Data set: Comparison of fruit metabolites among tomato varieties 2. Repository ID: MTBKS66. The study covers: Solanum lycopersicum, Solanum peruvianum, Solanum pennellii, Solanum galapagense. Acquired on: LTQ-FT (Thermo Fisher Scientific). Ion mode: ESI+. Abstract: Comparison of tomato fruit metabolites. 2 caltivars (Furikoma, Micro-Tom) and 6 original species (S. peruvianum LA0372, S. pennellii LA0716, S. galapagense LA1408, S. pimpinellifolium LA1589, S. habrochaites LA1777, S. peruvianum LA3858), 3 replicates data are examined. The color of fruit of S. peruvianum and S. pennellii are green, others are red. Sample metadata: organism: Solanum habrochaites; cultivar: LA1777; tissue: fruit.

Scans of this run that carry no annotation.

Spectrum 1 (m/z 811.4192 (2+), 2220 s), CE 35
438.927 (3)  666.175 (8)  666.963 (3)  679.950 (12)  680.609 (30)  722.755 (6)  723.445 (6)  728.166 (4)  736.918 (100)  737.938 (5)  788.263 (10)  788.973 (9)  793.585 (10)  802.140 (4)  995.563 (2)  1065.346 (4)  1066.544 (6)  1164.555 (8)  1165.544 (14)  1166.603 (3)  1221.483 (3)  1222.607 (6)

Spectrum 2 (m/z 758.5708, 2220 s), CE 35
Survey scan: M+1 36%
281.163 (23)  322.267 (16)  440.375 (17)  449.445 (14)  478.456 (32)  479.826 (11)  481.274 (19)  496.224 (48)  499.159 (12)  502.488 (87)  513.426 (10)  527.400 (10)  532.263 (18)  564.378 (19)  573.409 (100)  578.500 (10)  660.022 (16)  667.606 (30)  686.828 (18)  699.628 (13)  740.333 (12)  748.984 (16)

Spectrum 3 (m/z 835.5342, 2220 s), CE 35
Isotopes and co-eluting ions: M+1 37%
579.094 (4)  682.252 (13)  695.792 (5)  696.482 (53)  704.436 (4)  738.919 (16)  752.747 (75)  753.550 (15)  761.904 (4)  780.541 (5)  786.730 (5)  794.139 (47)  794.937 (20)  803.018 (100)  804.032 (11)  809.199 (4)  817.218 (15)  818.073 (7)  819.884 (5)  821.633 (4)  825.935 (7)  826.641 (8)

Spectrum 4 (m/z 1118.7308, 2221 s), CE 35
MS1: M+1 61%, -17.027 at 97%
610.341 (100)  839.639 (35)  907.664 (7)  956.446 (64)  990.566 (18)  1032.262 (14)  1077.552 (50)  1102.745 (34)

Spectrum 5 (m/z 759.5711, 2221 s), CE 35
363.705 (27)  446.253 (18)  479.369 (19)  496.143 (27)  496.869 (17)  502.569 (13)  503.363 (44)  515.535 (17)  516.599 (20)  520.268 (12)  533.109 (65)  547.528 (17)  574.203 (100)  597.648 (21)  601.521 (18)  623.213 (11)  655.458 (13)  672.991 (22)  703.855 (51)  709.435 (25)  714.049 (16)  744.099 (43)

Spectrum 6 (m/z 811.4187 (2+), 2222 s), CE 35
308.202 (2)  666.183 (10)  666.953 (4)  679.938 (16)  680.581 (37)  722.922 (12)  728.069 (4)  736.933 (100)  737.921 (6)  788.273 (13)  788.966 (11)  793.584 (7)  794.550 (3)  802.107 (3)  995.421 (3)  1065.384 (3)  1066.425 (7)  1164.546 (5)  1165.509 (15)  1166.533 (4)  1222.541 (7)  1223.509 (3)

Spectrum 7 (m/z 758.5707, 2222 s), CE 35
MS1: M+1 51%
281.074 (9)  293.267 (5)  295.258 (7)  445.940 (10)  468.939 (11)  478.333 (24)  496.299 (53)  501.228 (7)  502.471 (23)  533.528 (18)  559.209 (9)  560.530 (14)  571.285 (15)  573.344 (100)  575.571 (14)  596.729 (14)  605.018 (10)  617.394 (17)  642.416 (4)  660.489 (18)  698.529 (6)  740.322 (10)

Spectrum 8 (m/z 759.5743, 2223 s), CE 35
282.147 (23)  393.135 (15)  413.346 (24)  414.898 (20)  435.163 (13)  485.549 (19)  496.560 (12)  497.551 (43)  502.344 (32)  503.408 (14)  533.430 (28)  560.154 (30)  574.539 (41)  576.443 (23)  589.608 (16)  604.371 (45)  625.746 (38)  630.078 (13)  686.042 (19)  737.273 (34)  741.404 (100)  742.314 (17)

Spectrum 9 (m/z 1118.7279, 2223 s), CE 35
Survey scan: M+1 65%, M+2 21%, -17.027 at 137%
610.277 (34)  926.273 (21)  986.541 (17)  1098.496 (100)  1101.059 (33)

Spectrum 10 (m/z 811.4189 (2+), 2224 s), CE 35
666.228 (12)  666.949 (3)  680.369 (53)  681.412 (6)  722.758 (14)  723.500 (7)  727.892 (5)  736.830 (100)  737.540 (25)  788.530 (23)  793.525 (10)  794.403 (3)  801.820 (4)  995.440 (4)  1065.656 (4)  1066.517 (8)  1164.587 (7)  1165.552 (21)  1166.433 (7)  1221.586 (3)  1222.590 (11)  1223.687 (3)

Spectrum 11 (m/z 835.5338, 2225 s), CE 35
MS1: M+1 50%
308.048 (3)  472.381 (4)  473.235 (3)  682.370 (19)  683.217 (6)  696.255 (43)  696.926 (12)  739.071 (10)  744.712 (5)  752.729 (50)  753.527 (21)  775.503 (4)  794.194 (25)  794.954 (11)  802.992 (100)  803.892 (19)  809.535 (3)  810.397 (4)  817.561 (26)  818.581 (4)  820.971 (3)  825.737 (6)

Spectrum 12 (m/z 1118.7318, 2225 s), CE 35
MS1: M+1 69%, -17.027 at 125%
524.563 (27)  610.231 (21)  777.657 (23)  848.722 (25)  926.620 (100)  956.348 (13)  1100.353 (18)

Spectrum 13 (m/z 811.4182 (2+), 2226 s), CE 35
308.282 (3)  439.187 (2)  666.184 (14)  680.039 (16)  680.671 (36)  723.072 (13)  728.479 (3)  736.905 (100)  737.944 (4)  779.802 (2)  788.362 (13)  789.004 (8)  793.641 (8)  802.138 (4)  995.471 (3)  1066.432 (5)  1164.594 (6)  1165.500 (15)  1166.537 (5)  1221.794 (3)  1222.611 (6)  1223.593 (3)

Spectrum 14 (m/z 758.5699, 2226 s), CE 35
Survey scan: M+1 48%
242.302 (12)  281.065 (4)  283.276 (8)  383.387 (8)  419.014 (15)  430.409 (7)  436.440 (5)  472.556 (13)  478.498 (19)  496.445 (100)  498.263 (16)  501.297 (15)  502.471 (38)  521.697 (7)  522.355 (10)  560.643 (8)  573.760 (17)  575.053 (14)  619.466 (8)  658.499 (6)  698.390 (15)  742.470 (6)

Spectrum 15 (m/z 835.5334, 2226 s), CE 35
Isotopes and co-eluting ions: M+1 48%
308.304 (6)  472.124 (6)  682.398 (10)  687.544 (4)  695.954 (19)  696.557 (30)  697.385 (6)  738.804 (12)  739.583 (3)  744.437 (4)  752.932 (68)  753.947 (7)  789.141 (3)  794.363 (46)  795.187 (5)  803.062 (100)  812.581 (6)  817.069 (5)  817.831 (26)  820.916 (4)  825.761 (6)  826.447 (3)

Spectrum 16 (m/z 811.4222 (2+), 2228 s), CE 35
308.272 (2)  665.954 (5)  666.555 (10)  680.282 (37)  680.996 (14)  723.001 (13)  728.147 (3)  736.923 (100)  737.933 (4)  788.699 (18)  793.653 (9)  794.363 (2)  801.996 (4)  995.458 (5)  1065.500 (3)  1066.538 (7)  1067.501 (2)  1164.508 (7)  1165.460 (15)  1166.431 (5)  1221.506 (3)  1222.460 (7)

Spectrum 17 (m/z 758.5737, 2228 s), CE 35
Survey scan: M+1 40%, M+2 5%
251.255 (9)  281.176 (26)  452.265 (31)  478.377 (49)  480.338 (12)  496.310 (60)  497.116 (14)  498.423 (13)  501.572 (15)  502.538 (14)  527.663 (13)  573.586 (100)  596.669 (19)  602.475 (18)  604.630 (19)  617.735 (14)  654.443 (11)  657.299 (12)  696.120 (12)  705.345 (43)  731.452 (21)  740.450 (26)

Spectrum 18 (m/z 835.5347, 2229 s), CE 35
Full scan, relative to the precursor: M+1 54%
473.293 (4)  681.939 (8)  682.725 (11)  687.525 (6)  696.233 (56)  696.942 (39)  715.370 (6)  730.872 (6)  739.036 (13)  743.830 (7)  744.460 (7)  752.777 (57)  753.479 (35)  780.320 (4)  794.486 (70)  802.833 (100)  803.479 (46)  809.390 (8)  811.926 (7)  817.840 (19)  825.747 (5)  826.469 (10)

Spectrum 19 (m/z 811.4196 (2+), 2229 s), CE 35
308.320 (3)  666.173 (13)  666.976 (7)  680.272 (51)  681.026 (10)  723.001 (19)  728.101 (6)  736.814 (100)  737.533 (25)  788.570 (20)  793.647 (11)  802.080 (4)  995.399 (3)  1065.458 (4)  1066.428 (7)  1067.542 (2)  1164.639 (10)  1165.552 (17)  1166.524 (6)  1221.590 (3)  1222.531 (9)  1223.616 (3)

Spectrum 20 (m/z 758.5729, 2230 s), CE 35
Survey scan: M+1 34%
292.299 (11)  433.297 (9)  435.359 (9)  437.493 (7)  446.130 (7)  448.236 (21)  452.239 (7)  464.009 (44)  478.184 (46)  496.282 (100)  502.145 (54)  530.862 (16)  573.458 (51)  575.093 (17)  590.586 (19)  596.266 (11)  617.362 (18)  654.072 (12)  656.517 (12)  671.872 (10)  707.430 (8)  740.112 (59)

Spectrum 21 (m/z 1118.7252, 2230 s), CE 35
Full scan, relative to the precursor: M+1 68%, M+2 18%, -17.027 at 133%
503.610 (23)  596.479 (28)  610.247 (18)  613.421 (7)  638.168 (17)  662.524 (6)  725.536 (19)  876.362 (20)  970.560 (5)  989.630 (19)  1024.335 (73)  1071.707 (10)  1089.598 (62)  1100.397 (30)  1101.224 (6)  1102.834 (100)

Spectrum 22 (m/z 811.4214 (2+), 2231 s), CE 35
666.203 (16)  667.059 (3)  680.240 (57)  681.011 (22)  722.801 (11)  723.602 (5)  728.225 (4)  736.748 (100)  737.545 (34)  788.323 (16)  789.081 (8)  793.573 (10)  794.402 (6)  801.917 (4)  995.493 (4)  1065.332 (3)  1066.451 (9)  1164.576 (10)  1165.539 (18)  1166.584 (8)  1221.591 (5)  1222.485 (11)

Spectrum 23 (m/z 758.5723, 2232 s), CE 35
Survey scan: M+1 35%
248.937 (5)  261.903 (4)  414.387 (5)  418.947 (10)  467.321 (22)  478.448 (30)  496.412 (62)  502.437 (68)  520.369 (21)  546.416 (9)  573.519 (100)  575.671 (9)  578.658 (7)  590.913 (19)  597.302 (6)  617.587 (9)  659.048 (12)  660.479 (10)  704.429 (18)  736.936 (19)  740.756 (19)  742.772 (10)

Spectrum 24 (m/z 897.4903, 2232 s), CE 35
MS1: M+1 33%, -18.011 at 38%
316.985 (18)  467.303 (21)  525.485 (23)  555.394 (43)  573.379 (45)  616.835 (16)  631.859 (32)  635.530 (40)  708.180 (22)  726.853 (19)  735.262 (66)  761.711 (18)  779.980 (41)  782.859 (22)  783.481 (37)  811.368 (100)  826.397 (26)  863.403 (44)  868.084 (33)  873.768 (59)  879.338 (29)  879.949 (21)

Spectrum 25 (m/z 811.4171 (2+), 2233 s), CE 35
308.152 (3)  666.246 (14)  667.035 (5)  680.419 (64)  681.430 (3)  722.749 (15)  723.521 (5)  728.139 (6)  736.763 (100)  737.489 (34)  788.434 (21)  793.643 (7)  794.419 (3)  802.080 (5)  995.449 (4)  1065.464 (3)  1066.429 (7)  1164.492 (8)  1165.457 (19)  1166.490 (6)  1222.470 (11)  1223.643 (3)

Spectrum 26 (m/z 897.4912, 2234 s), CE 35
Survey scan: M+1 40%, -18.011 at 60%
367.670 (13)  490.194 (21)  555.474 (23)  583.034 (42)  681.469 (19)  725.183 (19)  735.518 (26)  749.429 (20)  777.977 (37)  779.341 (17)  783.454 (28)  799.964 (23)  810.274 (53)  811.385 (81)  835.522 (13)  837.341 (37)  852.324 (25)  861.643 (14)  863.503 (16)  865.623 (33)  875.034 (32)  879.507 (100)

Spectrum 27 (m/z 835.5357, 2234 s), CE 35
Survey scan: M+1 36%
308.232 (4)  415.241 (5)  472.177 (4)  553.747 (6)  571.485 (5)  682.302 (26)  696.411 (82)  738.905 (14)  739.942 (3)  744.302 (6)  752.790 (43)  753.499 (21)  793.751 (10)  794.419 (29)  795.227 (6)  802.950 (100)  803.990 (6)  809.105 (4)  817.724 (27)  818.638 (5)  820.514 (4)  826.200 (3)

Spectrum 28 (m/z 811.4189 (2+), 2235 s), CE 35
666.252 (15)  666.925 (5)  680.222 (52)  680.992 (16)  722.811 (12)  723.490 (5)  727.902 (6)  736.773 (100)  737.416 (34)  738.050 (5)  788.591 (24)  793.362 (7)  794.016 (6)  801.961 (3)  995.453 (3)  1065.484 (4)  1066.487 (8)  1164.567 (9)  1165.484 (16)  1166.476 (7)  1221.500 (3)  1222.583 (9)

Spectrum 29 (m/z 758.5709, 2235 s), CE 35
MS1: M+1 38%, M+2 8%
280.860 (13)  314.344 (10)  465.314 (20)  467.520 (14)  479.539 (9)  496.268 (53)  501.777 (24)  502.470 (100)  520.445 (9)  532.533 (9)  533.136 (16)  540.377 (17)  562.466 (19)  569.363 (26)  573.330 (82)  575.424 (32)  595.420 (16)  596.446 (29)  642.185 (30)  648.264 (13)  655.674 (10)  739.049 (15)

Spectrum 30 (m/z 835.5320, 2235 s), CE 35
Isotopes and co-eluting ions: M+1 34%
456.236 (4)  473.385 (5)  674.404 (4)  682.141 (8)  682.836 (4)  696.180 (43)  696.946 (11)  738.730 (23)  744.093 (10)  752.882 (78)  753.829 (9)  780.407 (6)  786.412 (5)  794.189 (45)  794.871 (34)  802.848 (100)  803.633 (37)  809.489 (4)  811.217 (4)  817.173 (16)  818.421 (9)  826.114 (14)

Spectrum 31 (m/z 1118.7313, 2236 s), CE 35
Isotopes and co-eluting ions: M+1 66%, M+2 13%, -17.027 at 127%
411.005 (21)  429.216 (20)  510.330 (33)  610.148 (20)  620.682 (100)  760.992 (11)  931.616 (89)  974.326 (36)  1022.377 (37)  1062.493 (27)

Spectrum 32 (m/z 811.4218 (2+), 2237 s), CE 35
666.232 (12)  666.974 (4)  679.810 (10)  680.509 (59)  723.010 (14)  727.719 (3)  728.383 (5)  736.788 (100)  737.455 (30)  780.231 (3)  788.523 (24)  793.603 (11)  801.971 (3)  995.517 (3)  1065.578 (5)  1066.468 (7)  1164.649 (10)  1165.524 (16)  1166.519 (6)  1221.678 (4)  1222.521 (7)  1223.563 (3)

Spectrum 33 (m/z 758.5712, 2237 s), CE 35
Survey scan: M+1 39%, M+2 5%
323.171 (7)  419.410 (9)  451.153 (12)  472.509 (21)  478.458 (24)  496.470 (93)  501.100 (13)  502.513 (82)  503.482 (9)  538.123 (13)  573.384 (100)  574.040 (11)  575.443 (35)  595.414 (8)  597.355 (7)  617.554 (13)  702.396 (9)  721.632 (12)  722.509 (14)  734.533 (57)  740.917 (14)  745.142 (23)

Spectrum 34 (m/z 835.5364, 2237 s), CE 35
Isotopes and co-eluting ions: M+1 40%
415.351 (8)  571.336 (7)  682.483 (27)  696.349 (77)  715.381 (5)  730.750 (5)  733.164 (5)  738.812 (13)  739.582 (5)  752.886 (93)  753.863 (9)  794.305 (42)  795.107 (30)  802.851 (100)  803.460 (29)  804.077 (10)  813.305 (6)  816.974 (11)  817.640 (12)  818.796 (7)  825.898 (11)  826.647 (7)

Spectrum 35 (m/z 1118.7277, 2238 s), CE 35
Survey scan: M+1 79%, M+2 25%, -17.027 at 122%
424.826 (16)  610.112 (88)  666.177 (15)  824.063 (30)  881.605 (42)  1012.511 (100)  1035.670 (41)  1045.183 (32)  1059.002 (34)  1100.455 (30)

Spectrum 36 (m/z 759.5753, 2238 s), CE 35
467.130 (57)  479.526 (26)  486.425 (21)  491.979 (31)  496.589 (100)  497.450 (22)  503.470 (22)  515.489 (26)  521.659 (21)  533.295 (28)  533.978 (21)  553.330 (46)  574.232 (89)  585.826 (62)  596.445 (22)  603.561 (41)  623.125 (17)  677.503 (23)  695.211 (43)  724.881 (21)  727.414 (24)  741.432 (24)

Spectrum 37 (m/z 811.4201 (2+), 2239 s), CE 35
666.212 (11)  680.244 (47)  681.002 (13)  722.773 (9)  723.437 (4)  728.173 (6)  736.353 (11)  736.967 (100)  737.924 (5)  788.304 (13)  789.051 (5)  793.612 (7)  794.468 (3)  802.149 (4)  995.396 (3)  1066.464 (7)  1067.472 (4)  1164.556 (9)  1165.567 (15)  1166.520 (6)  1222.009 (4)  1222.691 (6)

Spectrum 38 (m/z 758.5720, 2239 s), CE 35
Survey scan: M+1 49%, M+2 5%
281.309 (9)  319.267 (11)  365.185 (8)  428.918 (12)  478.431 (51)  491.880 (8)  496.381 (39)  502.357 (100)  513.394 (15)  520.357 (9)  533.272 (23)  573.440 (86)  575.529 (13)  616.462 (9)  617.461 (11)  658.567 (19)  662.445 (14)  704.564 (17)  712.496 (10)  736.494 (17)  740.277 (11)  741.543 (12)

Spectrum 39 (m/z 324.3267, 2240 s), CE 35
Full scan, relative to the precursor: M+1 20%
212.167 (6)  268.122 (100)

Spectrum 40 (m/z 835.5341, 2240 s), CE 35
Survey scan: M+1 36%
455.256 (8)  571.444 (5)  674.341 (4)  682.160 (15)  687.549 (11)  696.161 (45)  696.846 (27)  738.540 (8)  739.593 (7)  744.310 (4)  752.320 (22)  752.990 (82)  754.054 (7)  772.898 (4)  794.079 (51)  794.947 (13)  802.343 (13)  802.953 (100)  803.788 (24)  808.701 (5)  817.493 (31)  826.206 (16)

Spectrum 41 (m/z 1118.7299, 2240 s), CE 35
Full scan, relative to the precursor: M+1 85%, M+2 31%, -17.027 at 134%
551.138 (35)  609.274 (61)  633.279 (27)  636.537 (16)  798.587 (15)  825.295 (57)  839.972 (54)  1022.314 (17)  1030.603 (54)  1074.778 (47)  1086.574 (100)  1100.553 (25)  1102.839 (100)

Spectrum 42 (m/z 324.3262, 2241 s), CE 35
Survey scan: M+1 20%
212.002 (2)  268.149 (100)

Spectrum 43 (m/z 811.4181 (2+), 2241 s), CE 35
308.231 (3)  666.119 (10)  666.934 (6)  680.256 (44)  680.877 (11)  681.531 (2)  722.773 (10)  723.394 (3)  728.091 (5)  736.937 (100)  737.868 (4)  788.483 (18)  793.767 (7)  802.167 (4)  995.437 (3)  1065.490 (3)  1066.479 (5)  1164.539 (9)  1165.523 (15)  1166.513 (6)  1222.557 (8)  1223.594 (2)

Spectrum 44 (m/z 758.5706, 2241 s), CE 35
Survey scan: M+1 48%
281.072 (17)  324.357 (12)  412.314 (20)  467.049 (19)  470.551 (39)  478.372 (84)  496.304 (86)  502.452 (100)  513.736 (12)  520.661 (27)  543.411 (15)  572.908 (21)  573.593 (73)  596.645 (12)  617.428 (11)  633.930 (13)  654.553 (26)  660.132 (12)  677.546 (14)  697.189 (16)  712.297 (16)  740.497 (22)

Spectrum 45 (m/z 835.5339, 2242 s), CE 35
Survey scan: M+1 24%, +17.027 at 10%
391.275 (5)  473.180 (6)  553.991 (5)  573.512 (6)  626.476 (4)  682.401 (12)  683.131 (6)  696.220 (68)  697.251 (18)  738.804 (10)  744.723 (6)  752.742 (47)  753.391 (30)  793.846 (19)  794.489 (41)  795.449 (8)  803.049 (100)  804.141 (7)  817.562 (26)  820.965 (6)  825.543 (8)  826.537 (6)

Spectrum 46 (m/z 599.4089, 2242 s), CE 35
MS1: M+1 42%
183.058 (5)  203.190 (15)  207.023 (6)  211.216 (7)  221.238 (100)  233.128 (6)  247.295 (17)  299.234 (16)  301.259 (5)  347.301 (6)  365.323 (6)  373.283 (7)  377.404 (4)  387.251 (4)  391.326 (40)  419.319 (10)  427.306 (27)  453.471 (7)  507.306 (49)  543.330 (6)  563.489 (8)  581.353 (33)

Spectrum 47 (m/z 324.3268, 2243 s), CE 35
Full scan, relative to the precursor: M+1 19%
212.224 (3)  268.248 (100)  306.777 (3)

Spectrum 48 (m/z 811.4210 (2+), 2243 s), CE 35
308.125 (3)  666.218 (13)  666.888 (3)  680.363 (64)  681.431 (3)  722.858 (20)  727.729 (3)  728.455 (4)  736.705 (100)  737.435 (41)  788.504 (19)  793.289 (4)  794.036 (4)  802.116 (5)  995.603 (4)  1065.466 (7)  1066.512 (8)  1164.474 (10)  1165.508 (23)  1166.531 (6)  1221.472 (5)  1222.546 (11)

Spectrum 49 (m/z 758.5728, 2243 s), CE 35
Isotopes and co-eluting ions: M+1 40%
341.105 (17)  359.243 (17)  467.327 (14)  478.315 (100)  496.375 (100)  501.045 (20)  502.206 (57)  508.333 (21)  533.358 (15)  551.984 (19)  573.352 (70)  596.228 (17)  610.347 (14)  617.341 (25)  658.182 (71)  697.532 (20)  712.327 (19)  714.536 (21)  721.956 (14)  730.213 (21)  740.404 (95)  741.654 (21)

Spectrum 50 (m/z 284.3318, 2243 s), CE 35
84.865 (47)  87.953 (9)  101.926 (17)  113.985 (12)  147.037 (71)  170.213 (29)  171.861 (27)  186.985 (9)  204.023 (10)  214.797 (7)  222.879 (34)  224.799 (16)  234.074 (6)  241.195 (35)  242.216 (40)  246.134 (10)  248.158 (30)  249.153 (13)  256.016 (12)  266.121 (100)  268.227 (23)  269.073 (29)

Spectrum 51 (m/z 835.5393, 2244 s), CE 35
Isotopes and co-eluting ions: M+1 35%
472.302 (5)  479.233 (3)  586.298 (3)  673.593 (3)  682.471 (24)  687.825 (4)  696.211 (45)  697.048 (11)  738.748 (6)  744.251 (4)  752.878 (45)  753.809 (10)  772.652 (3)  794.301 (36)  794.920 (8)  795.642 (8)  802.964 (100)  804.052 (18)  812.141 (4)  817.318 (12)  825.563 (4)  826.475 (4)

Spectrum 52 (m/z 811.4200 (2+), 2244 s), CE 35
666.255 (12)  667.140 (4)  680.367 (58)  681.281 (4)  722.927 (14)  723.711 (3)  727.916 (3)  728.546 (4)  736.779 (100)  737.471 (31)  788.619 (22)  793.286 (5)  794.094 (10)  994.398 (3)  995.424 (4)  1065.424 (4)  1066.512 (8)  1164.530 (6)  1165.518 (22)  1166.514 (6)  1221.699 (5)  1222.594 (6)

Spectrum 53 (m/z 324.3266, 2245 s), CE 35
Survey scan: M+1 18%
212.263 (4)  268.135 (100)

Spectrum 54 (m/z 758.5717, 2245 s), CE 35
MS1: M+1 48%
221.092 (27)  233.155 (24)  461.263 (25)  466.993 (48)  478.512 (49)  496.400 (73)  502.436 (100)  533.330 (82)  537.423 (19)  556.662 (16)  559.511 (12)  570.244 (12)  573.426 (91)  575.554 (16)  591.324 (16)  614.559 (19)  617.502 (34)  658.083 (29)  730.348 (38)  739.283 (18)  740.295 (58)  741.541 (19)

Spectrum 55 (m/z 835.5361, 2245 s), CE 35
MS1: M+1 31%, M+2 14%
472.364 (6)  681.155 (4)  682.303 (16)  683.267 (7)  687.827 (5)  696.116 (41)  697.093 (8)  707.338 (5)  739.070 (15)  744.075 (6)  752.978 (74)  754.147 (5)  794.254 (49)  795.153 (7)  802.406 (6)  803.032 (100)  804.131 (5)  812.299 (4)  817.286 (17)  818.061 (6)  825.665 (6)  826.369 (5)

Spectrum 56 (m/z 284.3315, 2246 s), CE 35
124.922 (16)  136.156 (17)  149.196 (30)  158.163 (8)  186.165 (40)  190.115 (64)  194.185 (14)  204.174 (23)  205.941 (15)  209.092 (24)  210.017 (11)  211.244 (9)  223.146 (14)  224.997 (26)  240.205 (27)  242.042 (100)  243.102 (24)  246.163 (51)  248.311 (80)  249.050 (19)  267.099 (28)  270.249 (16)

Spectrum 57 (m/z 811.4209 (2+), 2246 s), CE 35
308.283 (2)  666.237 (11)  667.039 (5)  680.342 (51)  722.969 (12)  727.805 (3)  736.928 (100)  737.890 (5)  788.519 (20)  793.259 (4)  793.917 (7)  802.050 (4)  994.468 (2)  995.513 (4)  1065.382 (3)  1066.489 (7)  1164.485 (6)  1165.479 (16)  1166.470 (6)  1221.517 (3)  1222.507 (6)  1223.490 (3)

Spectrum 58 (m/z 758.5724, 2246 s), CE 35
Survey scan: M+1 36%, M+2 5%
247.251 (16)  396.142 (9)  451.201 (10)  467.484 (5)  478.399 (85)  496.342 (100)  502.354 (96)  509.314 (34)  520.428 (27)  522.589 (7)  533.434 (20)  573.431 (42)  593.875 (7)  617.401 (6)  629.400 (16)  658.322 (69)  696.436 (9)  709.649 (10)  712.725 (21)  714.412 (29)  716.107 (7)  740.419 (46)

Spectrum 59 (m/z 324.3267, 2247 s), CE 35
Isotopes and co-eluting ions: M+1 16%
212.073 (3)  268.160 (100)

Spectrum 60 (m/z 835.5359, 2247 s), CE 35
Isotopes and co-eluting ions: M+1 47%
472.276 (4)  681.498 (4)  682.343 (9)  696.235 (53)  697.017 (15)  705.777 (5)  738.800 (8)  739.549 (9)  743.549 (5)  744.315 (11)  752.730 (72)  753.490 (36)  780.320 (6)  784.305 (4)  794.188 (39)  794.889 (20)  802.982 (100)  804.023 (8)  809.396 (10)  817.353 (9)  818.203 (12)  826.341 (5)

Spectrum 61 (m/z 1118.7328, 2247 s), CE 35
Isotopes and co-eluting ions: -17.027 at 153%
610.504 (19)  666.186 (65)  682.210 (49)  742.229 (63)  956.481 (28)  1076.535 (17)  1090.326 (37)  1100.507 (100)  1101.191 (49)

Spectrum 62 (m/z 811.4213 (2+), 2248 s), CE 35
666.262 (12)  666.953 (5)  680.193 (50)  681.008 (12)  722.485 (3)  723.100 (12)  728.117 (6)  736.386 (26)  737.070 (100)  788.561 (21)  793.237 (5)  794.123 (8)  801.828 (3)  995.468 (4)  1065.452 (4)  1066.529 (6)  1164.554 (8)  1165.547 (16)  1166.500 (5)  1221.634 (3)  1222.531 (8)  1223.509 (3)

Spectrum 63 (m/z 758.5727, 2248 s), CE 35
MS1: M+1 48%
336.171 (6)  443.354 (10)  451.460 (10)  467.419 (9)  478.372 (41)  480.275 (4)  496.317 (100)  502.382 (54)  504.088 (15)  533.444 (15)  534.282 (13)  549.506 (13)  563.572 (4)  573.477 (59)  575.501 (7)  599.560 (9)  600.359 (7)  617.632 (18)  695.199 (9)  722.217 (5)  724.263 (9)  740.859 (4)
